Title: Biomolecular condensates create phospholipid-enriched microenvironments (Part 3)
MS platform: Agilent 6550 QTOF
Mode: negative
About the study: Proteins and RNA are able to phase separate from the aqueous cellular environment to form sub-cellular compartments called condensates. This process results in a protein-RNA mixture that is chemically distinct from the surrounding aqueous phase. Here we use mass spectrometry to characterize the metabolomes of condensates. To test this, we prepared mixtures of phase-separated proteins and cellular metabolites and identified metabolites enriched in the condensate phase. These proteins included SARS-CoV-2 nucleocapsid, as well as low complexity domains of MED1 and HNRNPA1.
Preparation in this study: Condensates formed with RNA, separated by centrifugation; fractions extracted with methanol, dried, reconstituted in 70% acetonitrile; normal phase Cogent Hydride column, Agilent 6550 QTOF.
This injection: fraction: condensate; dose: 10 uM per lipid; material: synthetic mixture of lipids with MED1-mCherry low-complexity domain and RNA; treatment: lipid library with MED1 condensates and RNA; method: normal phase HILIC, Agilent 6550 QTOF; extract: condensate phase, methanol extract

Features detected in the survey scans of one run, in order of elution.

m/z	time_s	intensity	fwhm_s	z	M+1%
374.894	1134	5.8e3	25	-	-
211.098	1134	5.6e3	14	-	-
237.113	1135	2.2e4	57	-	-
234.922	1135	1.9e4	54	-	-
201.990	1135	1.3e4	100	-	-
247.941	1135	1.1e4	44	-	-
277.145	1135	9.2e3	45	-	-
281.070	1135	8.8e3	21	-	-
295.183	1135	6.8e3	24	-	-
340.925	1135	6.4e3	35	-	-
283.118	1135	6.1e3	13	-	-
284.267	1135	6.0e3	27	-	-
324.920	1135	5.9e3	24	-	-
134.992	1135	5.6e3	24	-	-
164.986	1135	4.7e3	13	-	-
254.911	1135	4.6e3	7	-	-
172.070	1136	2.7e4	36	-	-
311.902	1136	8.9e3	27	-	-
418.031	1136	7.3e3	29	-	-
236.105	1136	7.1e3	19	-	-
255.124	1136	5.5e3	9	-	-
453.998	1137	2.7e4	44	1	25
95.980	1137	1.6e4	107	-	-
227.092	1137	1.5e4	23	-	-
468.014	1137	1.2e4	18	-	-
247.170	1137	1.1e4	103	-	-
279.196	1137	1.0e4	58	-	-
737.047	1137	6.7e3	56	-	-
115.076	1137	6.4e3	27	-	-
403.178	1137	5.7e3	13	-	-
352.859	1137	5.0e3	16	-	-
105.017	1137	4.7e3	17	-	-
275.165	1138	1.9e4	118	-	-
90.986	1138	1.7e4	110	-	-
153.056	1138	1.6e4	36	-	-
241.217	1138	1.2e4	104	-	-
226.990	1138	1.2e4	105	-	-
252.133	1138	7.3e3	38	-	-
302.930	1138	6.3e3	22	-	-
127.077	1139	3.4e4	45	-	-
277.181	1139	3.3e4	156	-	-
1034.991	1139	2.8e4	130	-	-
311.176	1139	1.5e4	30	-	-
199.098	1139	1.2e4	102	-	-
227.129	1139	1.1e4	101	-	-
143.108	1139	7.7e3	54	-	-
294.179	1140	3.4e4	69	-	-
307.191	1140	2.5e4	139	-	-
325.168	1140	1.5e4	28	-	-
272.088	1140	1.1e4	16	-	-
328.084	1140	9.7e3	100	-	-
129.019	1140	7.5e3	30	-	-
156.003	1141	2.7e4	185	-	-
324.190	1141	1.5e4	54	-	-
168.989	1141	1.4e4	106	-	-
170.082	1141	1.2e4	22	-	-
269.249	1141	1.1e4	103	-	-
257.925	1141	9.3e3	19	-	-
327.181	1141	7.9e3	24	-	-
340.001	1142	2.9e4	41	-	-
314.928	1142	2.4e4	127	-	-
231.175	1142	1.1e4	29	-	-
316.045	1143	4.0e4	333	-	-
207.139	1143	3.2e4	170	-	-
293.891	1143	1.0e4	30	-	-
346.000	1144	1.6e4	21	-	-
304.115	1144	1.3e4	18	-	-
367.212	1144	1.2e4	105	-	-
419.174	1145	1.7e4	25	-	-
314.068	1148	3.4e4	168	-	-
307.154	1148	1.6e4	36	-	-
88.988	1149	1.5e4	16	-	-
257.925	1151	1.4e4	5	-	-
261.073	1154	2.1e4	30	-	-
145.540	1164	3.5e4	96	-	-
254.961	1166	2.0e4	6	-	-
261.073	1175	2.0e4	9	-	-
232.980	1176	2.1e4	9	-	-
260.919	1191	2.2e4	6	-	-
289.267	1192	3.5e4	23	-	-
369.060	1200	2.9e4	114	-	-
288.950	1202	2.6e4	167	-	-
351.050	1206	3.6e4	166	-	-
294.091	1211	4.4e4	198	-	-
373.009	1218	2.5e4	72	-	-
174.956	1223	2.3e4	22	-	-
76.970	1232	2.2e4	30	-	-
123.013	1235	2.4e4	7	-	-
207.139	1237	2.1e4	8	-	-
101.061	1238	2.2e4	14	-	-
473.034	1242	2.6e4	121	-	-
289.274	1245	3.6e4	14	-	-
174.956	1249	2.1e4	11	-	-
290.948	1252	2.3e4	14	-	-
123.013	1254	2.0e4	8	-	-
453.998	1257	2.1e4	9	-	-
145.540	1258	2.3e4	20	-	-
207.139	1262	2.0e4	9	-	-
174.956	1268	2.0e4	10	-	-
123.013	1277	2.0e4	8	-	-
